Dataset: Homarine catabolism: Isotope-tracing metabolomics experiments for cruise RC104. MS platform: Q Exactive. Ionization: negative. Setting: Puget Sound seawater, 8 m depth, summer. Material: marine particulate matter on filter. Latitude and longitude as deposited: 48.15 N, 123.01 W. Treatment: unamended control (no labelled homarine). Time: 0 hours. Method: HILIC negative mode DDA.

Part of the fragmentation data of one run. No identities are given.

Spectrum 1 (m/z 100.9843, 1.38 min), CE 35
56.9946 (100)
60.9919 (30)
61.9872 (16)
74.9926 (22)
84.9500 (13)

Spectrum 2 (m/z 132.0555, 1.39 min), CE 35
50.0024 (7)
64.0180 (7)
65.0133 (19)
67.0289 (73)
77.0132 (6)
81.0446 (19)
91.0290 (100)
93.0001 (6)
105.0446 (38)
132.0556 (93)

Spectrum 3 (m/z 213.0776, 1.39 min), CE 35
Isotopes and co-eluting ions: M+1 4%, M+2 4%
63.9612 (10)
64.9691 (21)
92.0494 (3)
93.0527 (3)
136.0428 (3)
141.0005 (4)
142.0042 (4)
147.0999 (7)
149.1156 (12)
213.0781 (100)

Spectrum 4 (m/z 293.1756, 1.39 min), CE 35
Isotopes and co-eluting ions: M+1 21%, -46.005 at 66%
61.9872 (6)
71.0126 (7)
96.9589 (6)
146.9650 (3)
192.1148 (4)
220.1465 (43)
221.1543 (100)
223.0591 (3)
236.1052 (85)
293.1773 (32)

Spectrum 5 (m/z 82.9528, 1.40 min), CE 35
66.9580 (6)
82.9529 (100)

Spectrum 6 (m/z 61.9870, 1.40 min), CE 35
61.9872 (100)
61.9952 (24)

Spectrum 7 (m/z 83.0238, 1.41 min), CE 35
66.9580 (35)
83.0239 (100)

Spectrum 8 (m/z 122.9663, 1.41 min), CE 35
56.9946 (58)
58.0286 (18)
59.9841 (27)
64.0181 (17)
65.0131 (10)
81.0446 (100)
82.0287 (37)
96.0440 (11)
116.8889 (7)
120.9956 (8)

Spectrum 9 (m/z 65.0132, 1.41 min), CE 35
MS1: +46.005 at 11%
64.0054 (2)
64.9690 (1)
65.0133 (100)

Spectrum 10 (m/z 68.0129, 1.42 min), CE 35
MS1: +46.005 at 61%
50.0024 (41)
62.5758 (1)
63.4028 (1)
65.9973 (3)
68.0130 (100)

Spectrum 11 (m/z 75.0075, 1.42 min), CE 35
53.4971 (4)
54.1715 (3)
54.6528 (4)
59.8831 (4)
59.9661 (17)
64.5997 (4)
69.3976 (4)
72.0801 (4)
72.9919 (6)
75.0076 (100)

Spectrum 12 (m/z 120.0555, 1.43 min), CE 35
50.9374 (1)
51.9926 (2)
61.9871 (3)
65.0133 (4)
71.9252 (2)
79.0289 (3)
93.0442 (2)
103.0068 (1)
107.9697 (2)
120.0556 (100)

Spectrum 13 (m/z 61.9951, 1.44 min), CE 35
61.9872 (100)
61.9952 (24)

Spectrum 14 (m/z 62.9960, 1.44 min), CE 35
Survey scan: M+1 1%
62.9961 (100)

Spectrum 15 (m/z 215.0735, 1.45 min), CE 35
65.9570 (10)
66.9648 (20)
93.0527 (3)
138.0384 (3)
142.9964 (4)
143.9996 (5)
144.0081 (4)
147.0999 (8)
149.1155 (13)
215.0736 (100)

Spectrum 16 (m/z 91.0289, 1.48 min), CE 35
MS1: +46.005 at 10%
50.0024 (21)
59.9661 (2)
64.0180 (5)
65.0133 (2)
72.0853 (1)
74.9895 (21)
75.9610 (4)
91.0289 (100)

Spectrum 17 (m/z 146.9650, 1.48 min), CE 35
61.9872 (100)
65.0132 (2)
105.0446 (5)
119.0240 (4)

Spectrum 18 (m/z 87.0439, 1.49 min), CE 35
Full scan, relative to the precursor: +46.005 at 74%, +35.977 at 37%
79.0181 (3)
87.0439 (100)

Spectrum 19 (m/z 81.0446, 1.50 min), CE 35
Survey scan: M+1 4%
64.0181 (5)
65.0133 (19)
81.0446 (100)

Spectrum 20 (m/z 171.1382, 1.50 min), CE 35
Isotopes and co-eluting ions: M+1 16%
65.0133 (6)
89.0132 (4)
96.9588 (4)
105.0446 (4)
127.0190 (6)
129.0447 (2)
130.0400 (2)
144.0557 (6)
152.9985 (10)
171.1382 (100)

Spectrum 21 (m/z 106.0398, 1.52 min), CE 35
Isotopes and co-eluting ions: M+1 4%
59.9953 (1)
64.0180 (11)
65.0133 (13)
79.0290 (1)
82.0316 (1)
106.0399 (100)

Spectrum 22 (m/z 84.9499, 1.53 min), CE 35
68.9551 (5)
84.9500 (100)

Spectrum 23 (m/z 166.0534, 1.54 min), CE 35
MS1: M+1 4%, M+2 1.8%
79.9562 (46)
80.9640 (4)
166.0535 (100)

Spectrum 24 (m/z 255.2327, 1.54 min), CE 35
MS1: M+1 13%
255.0684 (1)
255.1051 (1)
255.2329 (100)

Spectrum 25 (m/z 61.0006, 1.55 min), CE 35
60.9919 (100)

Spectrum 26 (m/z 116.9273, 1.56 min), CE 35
73.0282 (1)
90.0085 (2)
99.9246 (20)
116.9274 (100)

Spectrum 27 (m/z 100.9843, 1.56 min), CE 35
56.9945 (100)
57.9769 (15)
58.0287 (32)
60.9919 (68)
74.9926 (39)

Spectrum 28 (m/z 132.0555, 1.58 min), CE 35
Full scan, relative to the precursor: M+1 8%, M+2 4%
64.0181 (7)
65.0133 (17)
67.0290 (68)
77.0132 (6)
81.0446 (21)
91.0289 (97)
93.0004 (4)
105.0447 (34)
106.0399 (4)
132.0556 (100)

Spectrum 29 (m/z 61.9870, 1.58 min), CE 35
61.9871 (100)
61.9952 (25)

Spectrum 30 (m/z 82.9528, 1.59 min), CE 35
66.9580 (6)
82.9529 (100)

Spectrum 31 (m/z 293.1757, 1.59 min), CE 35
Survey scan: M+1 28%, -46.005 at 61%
61.9872 (3)
71.0127 (8)
80.9641 (2)
96.9589 (3)
177.0915 (3)
192.1152 (6)
220.1465 (44)
221.1543 (100)
236.1052 (75)
293.1772 (31)

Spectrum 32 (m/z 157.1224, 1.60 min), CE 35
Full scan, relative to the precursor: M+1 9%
65.0133 (3)
78.9722 (1)
79.9800 (1)
90.9702 (6)
91.0290 (1)
92.0494 (6)
93.0527 (14)
115.0291 (3)
130.0401 (10)
157.1226 (100)

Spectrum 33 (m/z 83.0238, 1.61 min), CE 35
66.9580 (28)
83.0238 (100)

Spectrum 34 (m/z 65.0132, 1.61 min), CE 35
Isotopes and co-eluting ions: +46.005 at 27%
64.0055 (2)
64.9690 (1)
65.0133 (100)

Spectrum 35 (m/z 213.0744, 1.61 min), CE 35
63.9612 (10)
64.9690 (21)
92.0493 (3)
93.0527 (3)
136.0428 (3)
141.0005 (3)
142.0042 (5)
147.0999 (8)
149.1156 (12)
213.0780 (100)

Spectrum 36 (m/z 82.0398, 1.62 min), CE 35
64.0181 (7)
64.9092 (1)
65.9973 (7)
66.0086 (13)
66.0166 (2)
66.9580 (7)
82.0398 (100)

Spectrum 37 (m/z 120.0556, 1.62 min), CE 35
61.9871 (2)
65.0133 (3)
65.9972 (3)
79.0290 (5)
93.0084 (2)
115.0570 (2)
120.0556 (100)

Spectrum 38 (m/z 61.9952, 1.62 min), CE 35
61.9872 (100)
61.9952 (26)

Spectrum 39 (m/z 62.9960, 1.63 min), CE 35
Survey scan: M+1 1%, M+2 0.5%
60.9919 (1)
62.9962 (100)

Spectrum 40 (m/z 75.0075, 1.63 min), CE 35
54.5283 (3)
59.9662 (21)
63.5638 (3)
63.8809 (4)
64.4314 (4)
69.2331 (4)
75.0076 (100)

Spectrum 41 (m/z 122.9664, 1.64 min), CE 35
56.9945 (51)
58.0286 (21)
59.9841 (10)
64.0181 (16)
81.0446 (100)
82.0286 (38)
82.9529 (7)
83.0129 (7)
96.0442 (8)
108.0203 (8)

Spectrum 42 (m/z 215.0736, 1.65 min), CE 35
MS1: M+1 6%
65.9570 (11)
66.9648 (21)
93.0527 (3)
138.0385 (3)
142.9965 (4)
143.9997 (5)
144.0081 (4)
147.0999 (9)
149.1155 (12)
215.0736 (100)

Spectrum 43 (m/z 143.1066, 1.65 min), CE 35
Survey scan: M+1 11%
71.9032 (3)
99.9247 (11)
116.0243 (4)
117.0497 (2)
143.1068 (100)

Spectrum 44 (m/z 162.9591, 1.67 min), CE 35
56.9946 (100)
65.0134 (4)
82.0399 (15)
118.9915 (13)
121.0398 (7)
121.0509 (42)
122.9665 (40)
136.0506 (9)
140.9772 (26)
162.9594 (9)

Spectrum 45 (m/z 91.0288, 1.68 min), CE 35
50.0024 (23)
59.9661 (3)
63.0834 (1)
64.0054 (1)
64.0181 (4)
65.0132 (2)
71.9123 (1)
74.9895 (15)
75.9609 (2)
91.0289 (100)

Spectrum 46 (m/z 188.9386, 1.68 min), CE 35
56.9946 (96)
59.9841 (17)
65.0133 (3)
82.9530 (10)
96.9589 (5)
106.0399 (4)
147.0665 (9)
162.0661 (3)
162.9593 (4)
188.9387 (100)

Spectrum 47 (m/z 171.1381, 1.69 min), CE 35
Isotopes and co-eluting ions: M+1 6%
65.0133 (5)
89.0132 (3)
96.9588 (4)
105.0446 (3)
127.0191 (3)
127.0753 (2)
130.0401 (3)
144.0558 (5)
152.9985 (4)
171.1383 (100)

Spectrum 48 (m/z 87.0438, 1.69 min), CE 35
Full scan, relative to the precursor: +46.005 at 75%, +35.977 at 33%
60.0463 (3)
60.9415 (4)
68.9495 (3)
87.0439 (100)

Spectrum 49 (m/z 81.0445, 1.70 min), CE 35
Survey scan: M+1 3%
64.0181 (6)
65.0133 (17)
81.0446 (100)

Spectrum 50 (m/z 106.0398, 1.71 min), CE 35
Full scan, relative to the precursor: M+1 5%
59.9953 (1)
64.0181 (12)
65.0133 (15)
79.0289 (1)
106.0399 (100)

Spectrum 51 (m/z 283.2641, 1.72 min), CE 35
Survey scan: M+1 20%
239.1651 (1)
283.2643 (100)

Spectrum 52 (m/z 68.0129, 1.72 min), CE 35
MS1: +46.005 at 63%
50.0024 (34)
51.2000 (1)
60.0542 (1)
60.7866 (1)
65.9973 (3)
68.0130 (100)

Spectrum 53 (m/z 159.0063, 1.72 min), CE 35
65.0133 (33)
78.9177 (100)
93.0527 (18)
106.0399 (21)
113.0960 (62)
118.0400 (16)
118.9408 (24)
119.0102 (21)
132.0558 (35)
139.0168 (16)

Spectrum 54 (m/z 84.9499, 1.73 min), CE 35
68.9551 (5)
84.9500 (100)

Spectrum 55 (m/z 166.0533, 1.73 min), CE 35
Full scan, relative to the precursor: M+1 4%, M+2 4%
79.9561 (49)
80.9640 (4)
166.0535 (100)

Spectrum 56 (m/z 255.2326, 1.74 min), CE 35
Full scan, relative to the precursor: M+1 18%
255.1045 (1)
255.1611 (1)
255.2328 (100)

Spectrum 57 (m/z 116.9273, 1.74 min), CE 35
73.0283 (1)
90.0086 (2)
99.9246 (21)
116.9274 (100)

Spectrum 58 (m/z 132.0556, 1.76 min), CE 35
64.0181 (6)
65.0134 (12)
67.0290 (67)
77.0133 (12)
81.0446 (18)
87.0264 (6)
91.0290 (87)
93.0003 (10)
105.0447 (27)
132.0557 (100)

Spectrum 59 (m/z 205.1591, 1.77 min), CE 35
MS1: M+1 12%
56.9946 (7)
59.9841 (1)
161.0236 (1)
161.0597 (2)
161.0966 (1)
166.0535 (3)
189.1285 (1)
205.1593 (100)

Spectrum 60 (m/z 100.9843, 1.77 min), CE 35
51.0167 (14)
55.9694 (14)
56.9946 (100)
58.0286 (32)
60.9919 (54)
68.9562 (14)
69.0516 (19)
74.9926 (20)
84.9499 (25)

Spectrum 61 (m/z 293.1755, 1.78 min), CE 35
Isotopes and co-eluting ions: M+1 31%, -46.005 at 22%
61.9871 (3)
71.0126 (7)
80.9641 (3)
96.9590 (4)
192.1149 (5)
193.1598 (3)
220.1464 (44)
221.1544 (100)
236.1053 (84)
293.1774 (31)

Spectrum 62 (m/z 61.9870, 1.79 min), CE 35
61.9872 (100)
61.9952 (27)

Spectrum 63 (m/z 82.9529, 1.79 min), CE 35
66.9580 (6)
82.9529 (100)

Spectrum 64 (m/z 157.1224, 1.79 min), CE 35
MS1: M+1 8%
65.0133 (4)
74.9926 (2)
79.9799 (2)
90.9702 (10)
92.0494 (12)
93.0527 (25)
113.0197 (6)
115.0291 (3)
130.0401 (11)
157.1225 (100)

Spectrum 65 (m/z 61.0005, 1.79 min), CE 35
60.9919 (100)

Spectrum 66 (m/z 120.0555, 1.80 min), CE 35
60.0665 (2)
61.9871 (2)
63.9750 (2)
64.0054 (2)
65.0134 (2)
79.0288 (2)
79.9585 (1)
93.0082 (2)
120.0556 (100)

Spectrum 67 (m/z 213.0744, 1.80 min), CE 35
63.9612 (9)
64.9690 (21)
92.0493 (3)
93.0527 (3)
136.0428 (3)
141.0006 (4)
142.0041 (5)
147.0999 (8)
149.1156 (12)
213.0780 (100)

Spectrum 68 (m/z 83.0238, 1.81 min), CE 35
66.9580 (29)
83.0238 (100)

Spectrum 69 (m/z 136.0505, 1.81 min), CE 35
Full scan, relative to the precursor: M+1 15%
63.9612 (20)
65.0133 (28)
65.9974 (23)
67.0290 (24)
68.9196 (19)
71.9170 (24)
71.9192 (24)
109.0397 (30)
118.0401 (40)
136.0507 (100)

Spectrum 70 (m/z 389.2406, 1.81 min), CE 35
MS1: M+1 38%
59.0126 (3)
61.9872 (100)
83.0489 (4)

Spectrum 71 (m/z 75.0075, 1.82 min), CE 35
51.5631 (4)
56.5026 (4)
59.9661 (23)
65.6802 (4)
66.5320 (4)
66.5535 (4)
68.3301 (4)
69.4675 (5)
72.4879 (5)
75.0075 (100)

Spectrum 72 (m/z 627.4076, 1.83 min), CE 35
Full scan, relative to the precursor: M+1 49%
61.9872 (100)
217.2730 (3)
565.4145 (5)
627.4097 (3)

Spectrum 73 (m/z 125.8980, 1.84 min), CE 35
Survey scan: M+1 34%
62.0796 (2)
85.9004 (2)
118.9048 (3)
125.8988 (100)

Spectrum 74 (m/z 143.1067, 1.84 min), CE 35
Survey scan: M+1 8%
58.9415 (1)
60.9198 (1)
76.9901 (2)
92.8736 (1)
99.9245 (6)
116.0241 (1)
143.1068 (100)

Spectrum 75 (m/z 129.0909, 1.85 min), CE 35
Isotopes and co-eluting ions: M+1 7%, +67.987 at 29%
65.0131 (3)
129.0910 (100)

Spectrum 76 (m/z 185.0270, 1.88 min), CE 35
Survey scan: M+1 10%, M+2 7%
79.9561 (10)
80.9639 (1)
113.0200 (1)
121.0648 (7)
141.0912 (1)
170.0036 (2)
185.0271 (100)

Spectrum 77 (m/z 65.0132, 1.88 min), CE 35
64.0054 (2)
64.9690 (2)
65.0133 (100)

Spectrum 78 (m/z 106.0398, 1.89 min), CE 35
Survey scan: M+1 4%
59.9953 (1)
64.0181 (10)
65.0133 (13)
106.0399 (100)

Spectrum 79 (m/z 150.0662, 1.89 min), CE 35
58.0287 (9)
65.0134 (18)
67.0290 (100)
81.0446 (40)
82.0286 (10)
91.0290 (36)
107.0491 (19)
108.0556 (72)
109.0396 (55)
150.0665 (34)

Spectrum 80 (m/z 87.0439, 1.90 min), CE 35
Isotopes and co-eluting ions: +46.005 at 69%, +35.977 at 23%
56.0139 (3)
76.9167 (3)
87.0440 (100)

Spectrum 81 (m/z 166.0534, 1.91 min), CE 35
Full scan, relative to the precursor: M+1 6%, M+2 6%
79.9561 (50)
80.9639 (4)
166.0535 (100)

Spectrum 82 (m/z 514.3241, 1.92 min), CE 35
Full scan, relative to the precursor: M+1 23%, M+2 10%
61.9872 (100)
452.3330 (2)

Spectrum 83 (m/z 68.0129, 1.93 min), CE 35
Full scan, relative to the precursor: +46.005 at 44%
50.0024 (36)
63.4163 (1)
65.9249 (1)
65.9974 (3)
66.0499 (1)
68.0129 (100)

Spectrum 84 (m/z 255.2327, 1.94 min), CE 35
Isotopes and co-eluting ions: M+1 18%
255.1235 (1)
255.2328 (100)

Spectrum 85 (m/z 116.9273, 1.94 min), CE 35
73.0282 (1)
90.0085 (1)
99.9246 (20)
116.9274 (100)

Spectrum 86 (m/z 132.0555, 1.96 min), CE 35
50.0785 (3)
64.0181 (4)
65.0133 (13)
67.0290 (64)
77.0133 (11)
81.0446 (18)
91.0289 (100)
93.0000 (5)
105.0446 (27)
132.0556 (81)

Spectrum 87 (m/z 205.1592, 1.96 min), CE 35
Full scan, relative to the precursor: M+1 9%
56.9946 (6)
59.9840 (1)
72.9684 (1)
161.0238 (2)
161.0597 (2)
161.0963 (1)
166.0535 (3)
189.1279 (1)
205.1592 (100)

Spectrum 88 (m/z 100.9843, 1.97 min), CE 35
56.9946 (100)
58.0287 (23)
60.9919 (33)
74.9927 (52)

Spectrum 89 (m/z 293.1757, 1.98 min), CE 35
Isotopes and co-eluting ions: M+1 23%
71.0125 (7)
79.9563 (3)
96.9589 (3)
158.9448 (3)
192.1147 (8)
193.1595 (3)
220.1465 (43)
221.1543 (100)
236.1052 (84)
293.1773 (28)

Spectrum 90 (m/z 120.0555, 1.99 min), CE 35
55.9000 (2)
63.9248 (2)
65.0133 (3)
65.9975 (2)
79.0289 (4)
93.0333 (2)
104.0314 (2)
120.0556 (100)

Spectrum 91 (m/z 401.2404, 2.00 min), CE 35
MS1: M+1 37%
61.9872 (100)
188.9389 (6)
294.9038 (3)
312.9148 (2)

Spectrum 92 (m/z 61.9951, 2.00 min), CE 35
61.9872 (100)
61.9952 (30)

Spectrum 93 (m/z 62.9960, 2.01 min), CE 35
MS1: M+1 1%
62.9961 (100)

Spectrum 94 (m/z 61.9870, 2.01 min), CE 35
61.9871 (100)
61.9952 (30)

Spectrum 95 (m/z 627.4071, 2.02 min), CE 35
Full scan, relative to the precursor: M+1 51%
61.9871 (100)
565.4159 (11)
627.4088 (2)

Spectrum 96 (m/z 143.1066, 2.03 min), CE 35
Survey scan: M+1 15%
76.9901 (3)
99.9245 (11)
143.1068 (100)

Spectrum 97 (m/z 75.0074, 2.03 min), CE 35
53.5722 (4)
59.9661 (17)
60.5029 (5)
72.0811 (4)
72.9919 (5)
75.0076 (100)

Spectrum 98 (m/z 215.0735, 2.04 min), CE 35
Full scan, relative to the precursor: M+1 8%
65.9570 (11)
66.9648 (24)
92.0493 (3)
93.0527 (4)
142.9963 (3)
143.9998 (5)
144.0080 (5)
147.0999 (9)
149.1155 (11)
215.0736 (100)

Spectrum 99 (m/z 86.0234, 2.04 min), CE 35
50.1825 (9)
51.1915 (10)
86.0236 (100)

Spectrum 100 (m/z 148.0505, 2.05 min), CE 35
56.9160 (14)
65.0133 (25)
65.9973 (18)
69.0041 (18)
92.0493 (48)
101.1039 (16)
106.0397 (25)
118.8843 (13)
146.0964 (72)
148.0508 (100)
